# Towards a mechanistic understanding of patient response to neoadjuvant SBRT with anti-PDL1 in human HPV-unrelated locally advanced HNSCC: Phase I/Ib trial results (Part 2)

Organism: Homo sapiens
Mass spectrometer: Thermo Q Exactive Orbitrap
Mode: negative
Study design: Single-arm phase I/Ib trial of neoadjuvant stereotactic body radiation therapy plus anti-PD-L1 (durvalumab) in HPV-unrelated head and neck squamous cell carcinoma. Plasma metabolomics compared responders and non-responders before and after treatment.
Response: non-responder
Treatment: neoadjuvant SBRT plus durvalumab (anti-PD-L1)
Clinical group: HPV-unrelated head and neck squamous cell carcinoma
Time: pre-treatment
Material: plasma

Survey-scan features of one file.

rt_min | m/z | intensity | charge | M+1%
0.50 | 83.012 | 4.4e3 | - | -
0.51 | 149.936 | 5.2e4 | - | -
0.51 | 193.926 | 3.9e4 | - | -
0.51 | 160.938 | 3.8e4 | - | -
0.51 | 90.932 | 3.6e4 | - | -
0.51 | 146.922 | 3.3e4 | - | -
0.51 | 220.960 | 2.9e4 | - | -
0.51 | 91.930 | 2.5e4 | - | -
0.51 | 106.927 | 2.0e4 | - | -
0.51 | 162.933 | 1.4e4 | - | -
0.51 | 208.939 | 1.4e4 | - | -
0.51 | 194.923 | 1.2e4 | - | -
0.51 | 222.955 | 1.2e4 | - | -
0.51 | 92.928 | 1.1e4 | - | -
0.51 | 107.925 | 1.0e4 | - | -
0.51 | 118.927 | 7.6e3 | - | -
0.51 | 304.914 | 7.4e3 | - | -
0.51 | 197.903 | 7.0e3 | - | -
0.51 | 183.897 | 5.6e3 | - | -
0.51 | 142.995 | 5.6e3 | - | -
0.51 | 246.886 | 5.0e3 | - | -
0.51 | 146.071 | 4.9e3 | - | -
0.51 | 177.041 | 4.6e3 | - | -
0.52 | 234.975 | 6.6e4 | - | -
0.52 | 235.973 | 6.0e4 | - | -
0.52 | 176.949 | 1.2e4 | - | -
0.52 | 89.924 | 9.8e3 | - | -
0.52 | 108.923 | 8.0e3 | - | -
0.52 | 148.938 | 5.9e3 | - | -
0.52 | 136.893 | 5.5e3 | - | -
0.52 | 97.028 | 5.4e3 | - | -
0.55 | 345.995 | 1.2e5 | - | -
0.55 | 697.010 | 1.0e5 | - | -
0.55 | 368.984 | 9.8e4 | - | -
0.55 | 260.011 | 1.8e5 | - | -
0.55 | 969.130 | 1.3e5 | 1 | 97
0.55 | 931.184 | 1.3e5 | 1 | 76
0.55 | 605.156 | 1.3e5 | - | -
0.55 | 304.000 | 1.1e5 | - | -
0.55 | 303.003 | 7.3e4 | - | -
0.55 | 259.013 | 5.3e4 | - | -
0.55 | 504.033 | 5.0e4 | - | -
0.55 | 513.020 | 4.3e4 | - | -
0.56 | 224.072 | 1.5e5 | - | -
0.56 | 171.498 | 1.1e5 | - | -
0.56 | 625.112 | 9.1e4 | - | -
0.56 | 627.090 | 5.0e4 | - | -
0.56 | 206.957 | 4.3e4 | - | -
0.57 | 353.995 | 1.9e5 | - | -
0.57 | 636.084 | 1.5e5 | - | -
0.57 | 305.062 | 7.4e4 | - | -
0.58 | 720.093 | 1.1e5 | - | -
0.59 | 256.014 | 1.7e5 | - | -
0.59 | 897.232 | 1.7e5 | 1 | 55
0.59 | 311.037 | 1.6e5 | - | -
0.59 | 169.975 | 1.6e5 | - | -
0.59 | 311.019 | 1.5e5 | - | -
0.59 | 291.496 | 1.5e5 | - | -
0.59 | 231.061 | 1.4e5 | - | -
0.59 | 581.157 | 1.4e5 | - | -
0.59 | 101.548 | 1.3e5 | - | -
0.59 | 310.012 | 1.3e5 | - | -
0.59 | 173.092 | 1.3e5 | - | -
0.59 | 214.003 | 1.2e5 | - | -
0.59 | 290.100 | 1.0e5 | - | -
0.59 | 244.001 | 8.8e4 | - | -
0.59 | 201.979 | 8.7e4 | - | -
0.59 | 337.020 | 8.3e4 | - | -
0.59 | 172.024 | 7.5e4 | - | -
0.59 | 240.036 | 7.3e4 | - | -
0.59 | 125.985 | 5.9e4 | - | -
0.59 | 197.000 | 1.9e5 | - | -
0.59 | 160.976 | 1.9e5 | - | -
0.59 | 299.019 | 1.8e5 | - | -
0.59 | 189.087 | 1.8e5 | - | -
0.59 | 160.024 | 1.7e5 | - | -
0.59 | 175.993 | 1.7e5 | - | -
0.59 | 211.987 | 1.7e5 | - | -
0.59 | 130.050 | 1.7e5 | - | -
0.59 | 271.025 | 1.6e5 | - | -
0.59 | 212.064 | 1.6e5 | - | -
0.59 | 224.065 | 1.5e5 | - | -
0.59 | 361.020 | 1.5e5 | - | -
0.59 | 185.971 | 1.4e5 | - | -
0.59 | 283.043 | 1.4e5 | - | -
0.59 | 290.669 | 1.4e5 | - | -
0.59 | 345.025 | 1.3e5 | - | -
0.59 | 226.974 | 1.3e5 | - | -
0.59 | 270.053 | 1.3e5 | - | -
0.59 | 478.071 | 1.2e5 | - | -
0.59 | 171.101 | 1.2e5 | - | -
0.59 | 172.008 | 1.2e5 | - | -
0.59 | 228.075 | 1.2e5 | - | -
0.59 | 217.015 | 1.2e5 | - | -
0.59 | 88.036 | 1.1e5 | - | -
0.59 | 619.104 | 1.1e5 | - | -
0.59 | 503.035 | 1.1e5 | - | -
0.59 | 141.066 | 1.1e5 | - | -
0.59 | 129.066 | 1.1e5 | - | -
0.59 | 140.001 | 1.0e5 | - | -
0.59 | 288.026 | 1.0e5 | - | -
0.59 | 94.039 | 9.7e4 | - | -
0.59 | 239.034 | 8.7e4 | - | -
0.59 | 197.056 | 8.7e4 | - | -
0.59 | 267.048 | 8.1e4 | - | -
0.59 | 116.536 | 7.9e4 | - | -
0.59 | 158.938 | 7.5e4 | - | -
0.59 | 216.019 | 7.5e4 | - | -
0.59 | 77.296 | 7.2e4 | - | -
0.59 | 185.000 | 5.9e4 | - | -
0.60 | 240.990 | 1.3e5 | - | -
0.60 | 254.981 | 1.6e5 | - | -
0.60 | 205.035 | 1.5e5 | - | -
0.60 | 115.002 | 1.4e5 | - | -
0.60 | 627.112 | 1.3e5 | - | -
0.60 | 937.179 | 1.2e5 | - | -
0.60 | 496.046 | 1.0e5 | - | -
0.60 | 697.013 | 7.4e4 | - | -
0.60 | 255.232 | 6.3e4 | - | -
0.61 | 521.056 | 1.1e5 | - | -
0.61 | 248.096 | 9.8e4 | - | -
0.62 | 663.060 | 1.2e5 | - | -
0.62 | 462.068 | 1.1e5 | - | -
0.62 | 741.065 | 1.6e5 | - | -
0.62 | 88.986 | 1.5e5 | - | -
0.62 | 343.066 | 1.3e5 | - | -
0.62 | 90.008 | 8.0e4 | - | -
0.63 | 171.005 | 1.7e5 | - | -
0.63 | 185.056 | 1.5e5 | - | -
0.63 | 368.059 | 1.4e5 | - | -
0.63 | 102.055 | 1.3e5 | - | -
0.63 | 219.061 | 1.2e5 | - | -
0.63 | 229.082 | 1.1e5 | - | -
0.63 | 260.089 | 1.0e5 | - | -
0.63 | 426.022 | 9.4e4 | - | -
0.63 | 220.887 | 6.3e4 | - | -
0.63 | 130.040 | 4.8e4 | - | -
0.63 | 369.982 | 1.8e5 | - | -
0.63 | 122.035 | 1.5e5 | - | -
0.63 | 256.990 | 1.5e5 | - | -
0.63 | 152.045 | 1.1e5 | - | -
0.63 | 112.039 | 1.1e5 | - | -
0.63 | 102.018 | 1.0e5 | - | -
0.63 | 99.007 | 7.8e4 | - | -
0.63 | 140.045 | 7.6e4 | - | -
0.63 | 231.098 | 7.5e4 | - | -
0.63 | 138.030 | 6.3e4 | - | -
0.63 | 123.019 | 5.8e4 | - | -
0.64 | 187.876 | 1.6e5 | - | -
0.64 | 111.019 | 1.4e5 | - | -
0.64 | 250.860 | 1.1e5 | - | -
0.64 | 248.863 | 9.2e4 | - | -
0.64 | 197.807 | 1.8e5 | - | -
0.64 | 173.103 | 1.5e5 | - | -
0.64 | 195.810 | 1.4e5 | - | -
0.65 | 320.935 | 1.9e5 | - | -
0.65 | 96.008 | 1.1e5 | - | -
0.65 | 103.951 | 1.6e5 | - | -
0.65 | 110.023 | 9.3e4 | - | -
0.66 | 307.002 | 1.9e5 | - | -
0.66 | 186.956 | 1.7e5 | - | -
0.66 | 432.966 | 1.5e5 | - | -
0.66 | 389.005 | 1.5e5 | - | -
0.66 | 172.022 | 1.4e5 | - | -
0.66 | 125.034 | 1.4e5 | - | -
0.66 | 353.009 | 1.4e5 | - | -
0.66 | 336.947 | 1.3e5 | - | -
0.66 | 364.961 | 1.3e5 | - | -
0.66 | 499.039 | 1.2e5 | - | -
0.66 | 350.924 | 1.1e5 | - | -
0.66 | 380.952 | 9.8e4 | - | -
0.66 | 350.946 | 9.0e4 | - | -
0.66 | 366.937 | 8.9e4 | - | -
0.66 | 142.011 | 8.8e4 | - | -
0.66 | 148.050 | 8.1e4 | - | -
0.66 | 126.002 | 5.7e4 | - | -
0.66 | 217.047 | 1.9e5 | - | -
0.66 | 268.104 | 1.8e5 | - | -
0.66 | 325.125 | 1.7e5 | - | -
0.66 | 309.068 | 1.7e5 | - | -
0.66 | 298.114 | 1.7e5 | - | -
0.66 | 125.023 | 1.6e5 | - | -
0.66 | 446.943 | 1.6e5 | - | -
0.66 | 252.046 | 1.4e5 | - | -
0.66 | 175.024 | 1.3e5 | - | -
0.66 | 99.007 | 1.3e5 | - | -
0.66 | 320.034 | 1.3e5 | - | -
0.66 | 271.006 | 1.2e5 | - | -
0.66 | 158.988 | 1.0e5 | - | -
0.66 | 83.012 | 7.8e4 | - | -
0.67 | 285.989 | 1.8e5 | - | -
0.67 | 261.059 | 1.6e5 | - | -
0.67 | 236.065 | 1.5e5 | - | -
0.67 | 151.060 | 1.5e5 | - | -
0.67 | 120.011 | 1.4e5 | - | -
0.67 | 633.035 | 1.2e5 | - | -
0.67 | 701.023 | 1.1e5 | - | -
0.67 | 403.083 | 9.9e4 | - | -
0.67 | 137.034 | 7.8e4 | - | -
0.67 | 715.038 | 5.1e4 | - | -
